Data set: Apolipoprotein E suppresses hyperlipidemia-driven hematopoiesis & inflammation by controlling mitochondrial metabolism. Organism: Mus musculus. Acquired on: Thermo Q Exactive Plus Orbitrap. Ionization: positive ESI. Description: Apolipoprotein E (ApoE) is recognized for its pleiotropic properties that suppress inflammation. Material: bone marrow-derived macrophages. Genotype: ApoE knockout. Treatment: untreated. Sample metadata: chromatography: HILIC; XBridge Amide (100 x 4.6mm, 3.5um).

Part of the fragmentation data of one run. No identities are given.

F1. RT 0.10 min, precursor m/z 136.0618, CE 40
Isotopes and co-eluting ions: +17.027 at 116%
strong (>30%): 136.062
weak (<5%): 53.978

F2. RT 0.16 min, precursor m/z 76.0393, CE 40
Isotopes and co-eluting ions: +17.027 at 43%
strong (>30%): 53.805 54.459 58.066 63.563 65.920

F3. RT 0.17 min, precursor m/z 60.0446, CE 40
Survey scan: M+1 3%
strong (>30%): 56.648

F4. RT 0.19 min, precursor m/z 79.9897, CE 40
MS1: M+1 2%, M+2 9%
strong (>30%): 50.038 51.280 55.639 60.239 63.717 77.683

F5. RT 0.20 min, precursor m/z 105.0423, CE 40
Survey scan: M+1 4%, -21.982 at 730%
strong (>30%): 62.911 64.016

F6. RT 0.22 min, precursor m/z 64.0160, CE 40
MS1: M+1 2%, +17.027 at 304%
strong (>30%): 50.245 53.541 60.811

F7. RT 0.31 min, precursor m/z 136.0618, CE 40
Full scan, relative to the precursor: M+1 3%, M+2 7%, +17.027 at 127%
strong (>30%): 136.062
weak (<5%): 130.036

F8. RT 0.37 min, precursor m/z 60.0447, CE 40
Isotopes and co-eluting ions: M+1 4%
strong (>30%): 57.275

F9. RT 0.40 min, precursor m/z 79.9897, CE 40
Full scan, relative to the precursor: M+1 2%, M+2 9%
strong (>30%): 50.568 51.021 54.488 56.660 57.052 57.643

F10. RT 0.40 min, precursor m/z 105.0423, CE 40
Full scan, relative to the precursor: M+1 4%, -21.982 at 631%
strong (>30%): 64.016 102.739
medium (5-30%): 56.579 57.562

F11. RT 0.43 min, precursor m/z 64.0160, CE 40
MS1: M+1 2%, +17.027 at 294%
strong (>30%): 53.808

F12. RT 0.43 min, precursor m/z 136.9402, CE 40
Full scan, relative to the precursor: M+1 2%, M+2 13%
strong (>30%): 53.646 55.993 119.230

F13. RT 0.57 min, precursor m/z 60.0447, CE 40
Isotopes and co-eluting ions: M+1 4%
strong (>30%): 50.641

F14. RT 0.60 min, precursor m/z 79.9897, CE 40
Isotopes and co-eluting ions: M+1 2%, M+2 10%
strong (>30%): 51.658 65.523 70.492 70.983

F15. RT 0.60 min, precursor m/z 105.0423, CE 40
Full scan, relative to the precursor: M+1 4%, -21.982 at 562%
strong (>30%): 55.087 59.469 64.016 73.445 74.706
medium (5-30%): 61.339

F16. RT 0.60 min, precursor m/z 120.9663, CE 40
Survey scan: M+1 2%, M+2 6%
strong (>30%): 53.089 54.219 67.196 71.407 91.917

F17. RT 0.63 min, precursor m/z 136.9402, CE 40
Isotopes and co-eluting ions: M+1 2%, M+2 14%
strong (>30%): 60.036 77.960

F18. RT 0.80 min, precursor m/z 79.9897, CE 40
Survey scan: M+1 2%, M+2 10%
strong (>30%): 54.768 57.170 60.679 61.318 63.615 69.128 69.132

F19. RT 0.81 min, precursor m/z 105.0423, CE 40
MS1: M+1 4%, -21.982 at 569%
strong (>30%): 64.016
medium (5-30%): 65.908 84.347 87.021

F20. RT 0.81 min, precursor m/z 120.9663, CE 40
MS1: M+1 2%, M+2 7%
strong (>30%): 54.623 74.753 80.453 85.166 91.116 96.558

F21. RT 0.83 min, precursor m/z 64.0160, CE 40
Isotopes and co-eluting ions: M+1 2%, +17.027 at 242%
strong (>30%): 51.253

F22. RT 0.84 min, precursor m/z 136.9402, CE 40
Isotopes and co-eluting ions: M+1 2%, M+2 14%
strong (>30%): 57.726 58.127 63.003 70.255 82.760 85.409 102.943

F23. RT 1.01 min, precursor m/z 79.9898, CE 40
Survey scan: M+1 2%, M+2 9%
strong (>30%): 52.073 58.713 63.752 66.318 69.462 72.869

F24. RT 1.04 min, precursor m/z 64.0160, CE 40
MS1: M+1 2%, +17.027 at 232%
strong (>30%): 59.219 60.454 61.253

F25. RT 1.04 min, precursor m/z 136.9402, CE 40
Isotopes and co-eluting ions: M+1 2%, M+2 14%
strong (>30%): 63.735 92.683 105.832 119.429 128.840

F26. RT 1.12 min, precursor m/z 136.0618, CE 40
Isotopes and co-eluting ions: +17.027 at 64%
strong (>30%): 136.062
weak (<5%): 119.035

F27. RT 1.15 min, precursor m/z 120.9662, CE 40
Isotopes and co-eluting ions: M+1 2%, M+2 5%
strong (>30%): 54.965 60.908 70.892

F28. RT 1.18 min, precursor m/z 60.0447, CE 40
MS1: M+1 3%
strong (>30%): 60.117

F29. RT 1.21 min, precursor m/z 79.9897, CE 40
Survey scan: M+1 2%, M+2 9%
strong (>30%): 52.613 52.713 60.643 63.931 63.934 68.642 71.002 78.447

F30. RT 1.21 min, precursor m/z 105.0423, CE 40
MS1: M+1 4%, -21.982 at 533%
strong (>30%): 64.016 67.214 79.741
medium (5-30%): 58.548

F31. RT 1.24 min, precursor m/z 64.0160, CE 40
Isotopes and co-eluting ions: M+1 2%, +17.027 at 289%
strong (>30%): 60.176

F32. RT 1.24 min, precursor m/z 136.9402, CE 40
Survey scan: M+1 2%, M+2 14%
strong (>30%): 72.821 73.147 111.653 120.047

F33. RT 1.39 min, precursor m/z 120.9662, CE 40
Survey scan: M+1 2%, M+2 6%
strong (>30%): 75.036 120.963

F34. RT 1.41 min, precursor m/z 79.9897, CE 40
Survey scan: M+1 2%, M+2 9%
strong (>30%): 51.689 65.013

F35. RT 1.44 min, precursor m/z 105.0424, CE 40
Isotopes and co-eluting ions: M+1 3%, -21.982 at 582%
strong (>30%): 64.016 64.589 72.877 74.763

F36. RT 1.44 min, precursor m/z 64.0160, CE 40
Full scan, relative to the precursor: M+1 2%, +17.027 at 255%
strong (>30%): 50.952 51.090 52.123 53.798 55.115 55.613 55.931 61.133 62.190 64.018

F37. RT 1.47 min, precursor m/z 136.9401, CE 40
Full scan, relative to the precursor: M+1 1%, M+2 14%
strong (>30%): 53.780 55.690 59.522 71.337 79.523 79.927 84.504 101.314 103.211

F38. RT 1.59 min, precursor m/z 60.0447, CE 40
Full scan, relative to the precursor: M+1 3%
strong (>30%): 52.005

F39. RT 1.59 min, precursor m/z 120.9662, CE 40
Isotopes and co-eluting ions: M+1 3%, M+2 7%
strong (>30%): 62.061 64.898

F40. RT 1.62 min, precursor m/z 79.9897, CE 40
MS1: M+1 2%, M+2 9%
strong (>30%): 54.154 55.147 67.693

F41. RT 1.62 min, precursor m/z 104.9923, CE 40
strong (>30%): 64.016
medium (5-30%): 51.857 66.791 72.016 84.502 87.516 89.161

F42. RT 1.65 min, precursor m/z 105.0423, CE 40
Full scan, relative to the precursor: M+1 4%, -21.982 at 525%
strong (>30%): 54.757 61.229 64.016 70.554 81.584 86.817 87.922 96.476

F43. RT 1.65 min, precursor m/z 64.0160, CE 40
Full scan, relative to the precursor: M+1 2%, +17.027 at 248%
strong (>30%): 53.107 58.845

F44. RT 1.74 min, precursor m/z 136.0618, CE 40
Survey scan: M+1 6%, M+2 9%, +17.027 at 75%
strong (>30%): 136.062
weak (<5%): 95.025

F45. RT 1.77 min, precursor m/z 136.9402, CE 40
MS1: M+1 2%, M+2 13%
strong (>30%): 69.410 117.631

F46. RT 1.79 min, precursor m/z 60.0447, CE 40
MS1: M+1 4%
strong (>30%): 56.566

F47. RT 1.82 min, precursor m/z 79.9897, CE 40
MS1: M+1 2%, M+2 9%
strong (>30%): 54.903 76.536

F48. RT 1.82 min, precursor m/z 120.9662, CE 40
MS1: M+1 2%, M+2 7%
strong (>30%): 50.794 54.884 104.500 117.252

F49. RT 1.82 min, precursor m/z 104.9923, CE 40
strong (>30%): 64.016
medium (5-30%): 54.207 68.067 91.697

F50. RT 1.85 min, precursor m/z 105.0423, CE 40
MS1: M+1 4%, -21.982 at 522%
strong (>30%): 64.016 67.133 87.089

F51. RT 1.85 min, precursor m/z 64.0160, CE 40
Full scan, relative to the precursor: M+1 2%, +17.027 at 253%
strong (>30%): 52.774 53.209

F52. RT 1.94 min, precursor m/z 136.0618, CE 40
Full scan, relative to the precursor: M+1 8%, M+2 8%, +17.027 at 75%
strong (>30%): 136.062
weak (<5%): 72.003

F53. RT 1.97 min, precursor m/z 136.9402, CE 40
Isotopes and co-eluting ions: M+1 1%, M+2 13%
strong (>30%): 52.420 54.435 65.493 73.736 115.616

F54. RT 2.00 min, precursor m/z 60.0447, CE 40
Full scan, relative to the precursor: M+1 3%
strong (>30%): 51.721

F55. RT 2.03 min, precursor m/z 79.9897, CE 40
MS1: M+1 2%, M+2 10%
strong (>30%): 50.218 59.758

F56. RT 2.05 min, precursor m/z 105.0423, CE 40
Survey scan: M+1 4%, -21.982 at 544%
strong (>30%): 54.225 64.016 76.588

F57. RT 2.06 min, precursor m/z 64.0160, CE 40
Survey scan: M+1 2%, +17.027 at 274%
strong (>30%): 50.982

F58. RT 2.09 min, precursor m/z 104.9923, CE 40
strong (>30%): 59.070 64.016 89.124 104.989

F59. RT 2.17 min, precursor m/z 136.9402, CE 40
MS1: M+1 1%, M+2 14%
strong (>30%): 72.033 98.885 114.025 129.900

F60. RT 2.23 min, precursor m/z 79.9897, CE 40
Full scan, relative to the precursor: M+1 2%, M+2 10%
strong (>30%): 52.225 54.385 56.921 62.606

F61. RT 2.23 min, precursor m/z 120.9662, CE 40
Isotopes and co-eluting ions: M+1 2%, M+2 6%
strong (>30%): 69.831 78.110 106.854 115.675

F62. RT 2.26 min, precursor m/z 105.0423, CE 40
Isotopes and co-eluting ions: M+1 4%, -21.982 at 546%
strong (>30%): 50.222 64.016 68.385 69.872

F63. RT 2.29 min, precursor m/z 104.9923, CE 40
strong (>30%): 64.016
medium (5-30%): 56.460 58.466 82.171 88.242

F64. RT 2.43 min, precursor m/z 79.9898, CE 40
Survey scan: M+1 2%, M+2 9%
strong (>30%): 79.975 80.050

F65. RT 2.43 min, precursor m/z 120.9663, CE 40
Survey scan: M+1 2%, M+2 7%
strong (>30%): 53.018 58.338 74.784 91.708 95.169 108.006

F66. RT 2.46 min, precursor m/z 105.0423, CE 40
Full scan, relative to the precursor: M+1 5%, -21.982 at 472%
strong (>30%): 51.178 64.016
medium (5-30%): 53.301 62.690

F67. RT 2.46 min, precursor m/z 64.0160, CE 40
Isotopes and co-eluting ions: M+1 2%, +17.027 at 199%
strong (>30%): 53.930

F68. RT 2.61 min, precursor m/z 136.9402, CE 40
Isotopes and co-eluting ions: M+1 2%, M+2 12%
strong (>30%): 50.894 65.587 84.503 86.662

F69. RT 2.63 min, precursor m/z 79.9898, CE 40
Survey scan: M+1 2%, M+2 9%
strong (>30%): 60.155 61.913

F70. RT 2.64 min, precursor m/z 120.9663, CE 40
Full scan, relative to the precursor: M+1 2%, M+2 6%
strong (>30%): 121.051 121.076

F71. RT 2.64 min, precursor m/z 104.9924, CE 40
strong (>30%): 52.524 55.334 59.704 64.016 80.219 95.191

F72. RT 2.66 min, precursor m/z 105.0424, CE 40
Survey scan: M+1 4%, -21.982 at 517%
strong (>30%): 50.797 59.051 64.016 75.434 83.611 89.430

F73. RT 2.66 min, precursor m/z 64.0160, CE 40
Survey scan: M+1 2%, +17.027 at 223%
strong (>30%): 52.054 53.083 54.326 54.943 55.258 56.838 58.721 60.673 61.944 62.471

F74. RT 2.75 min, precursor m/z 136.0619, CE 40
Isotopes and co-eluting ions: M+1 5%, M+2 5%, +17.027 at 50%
strong (>30%): 136.062
weak (<5%): 81.972

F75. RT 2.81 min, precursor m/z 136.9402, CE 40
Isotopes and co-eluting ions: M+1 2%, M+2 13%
strong (>30%): 58.206 91.854 101.975

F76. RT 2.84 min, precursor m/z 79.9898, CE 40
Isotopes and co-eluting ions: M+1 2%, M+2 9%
strong (>30%): 53.957 58.162 73.602 77.030

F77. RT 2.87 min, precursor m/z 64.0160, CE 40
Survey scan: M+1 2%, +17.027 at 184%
strong (>30%): 53.123 60.355

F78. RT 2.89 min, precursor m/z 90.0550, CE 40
strong (>30%): 72.081 90.055

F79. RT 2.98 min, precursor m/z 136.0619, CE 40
strong (>30%): 136.062
weak (<5%): 60.068

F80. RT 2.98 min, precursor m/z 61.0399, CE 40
strong (>30%): 61.040
medium (5-30%): 55.082

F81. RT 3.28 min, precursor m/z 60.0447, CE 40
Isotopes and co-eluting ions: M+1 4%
strong (>30%): 55.379

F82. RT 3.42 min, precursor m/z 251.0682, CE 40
strong (>30%): 59.049
medium (5-30%): 57.034

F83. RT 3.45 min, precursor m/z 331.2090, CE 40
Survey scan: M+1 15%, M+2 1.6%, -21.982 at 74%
strong (>30%): 331.209
weak (<5%): 60.896 238.881

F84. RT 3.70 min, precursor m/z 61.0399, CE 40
strong (>30%): 61.040
medium (5-30%): 56.451 58.102 59.300

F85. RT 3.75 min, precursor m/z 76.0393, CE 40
strong (>30%): 58.065 60.015 62.182 70.562

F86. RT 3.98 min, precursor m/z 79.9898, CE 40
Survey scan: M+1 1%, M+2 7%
strong (>30%): 52.365

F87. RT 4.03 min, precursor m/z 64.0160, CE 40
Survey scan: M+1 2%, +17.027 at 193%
strong (>30%): 50.670 53.630

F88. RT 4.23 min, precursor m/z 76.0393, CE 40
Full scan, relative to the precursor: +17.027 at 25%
strong (>30%): 55.095 58.065

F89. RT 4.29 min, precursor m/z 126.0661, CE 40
strong (>30%): 108.044
medium (5-30%): 126.066
weak (<5%): 81.045 85.051 86.031

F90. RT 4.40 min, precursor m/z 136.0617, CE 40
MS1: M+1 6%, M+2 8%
strong (>30%): 136.062
weak (<5%): 60.060

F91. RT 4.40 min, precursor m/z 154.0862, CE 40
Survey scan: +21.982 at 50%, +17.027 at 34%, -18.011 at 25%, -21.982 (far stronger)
strong (>30%): 136.076 154.086

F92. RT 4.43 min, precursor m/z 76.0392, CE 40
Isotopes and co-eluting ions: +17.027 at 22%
strong (>30%): 58.065
medium (5-30%): 58.699 63.057

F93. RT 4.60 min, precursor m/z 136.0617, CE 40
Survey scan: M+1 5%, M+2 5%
strong (>30%): 136.062
weak (<5%): 91.054

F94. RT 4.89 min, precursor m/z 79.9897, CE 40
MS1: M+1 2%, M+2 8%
strong (>30%): 56.650 73.546 74.731

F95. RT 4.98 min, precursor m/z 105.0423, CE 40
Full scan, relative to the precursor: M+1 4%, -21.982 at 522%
strong (>30%): 64.016
medium (5-30%): 53.223 54.040 63.872 75.135

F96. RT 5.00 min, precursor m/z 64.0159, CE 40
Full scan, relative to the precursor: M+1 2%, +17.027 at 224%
strong (>30%): 57.873

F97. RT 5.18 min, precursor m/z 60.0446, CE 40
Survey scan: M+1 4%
strong (>30%): 55.403 56.501

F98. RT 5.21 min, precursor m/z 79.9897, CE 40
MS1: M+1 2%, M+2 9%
strong (>30%): 52.717 58.097 59.018 73.867 74.164

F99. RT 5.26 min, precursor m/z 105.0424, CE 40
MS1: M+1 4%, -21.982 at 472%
strong (>30%): 56.770 58.848 62.551 64.016 64.725

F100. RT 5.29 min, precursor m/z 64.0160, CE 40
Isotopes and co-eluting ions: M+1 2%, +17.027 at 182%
strong (>30%): 51.795 54.707
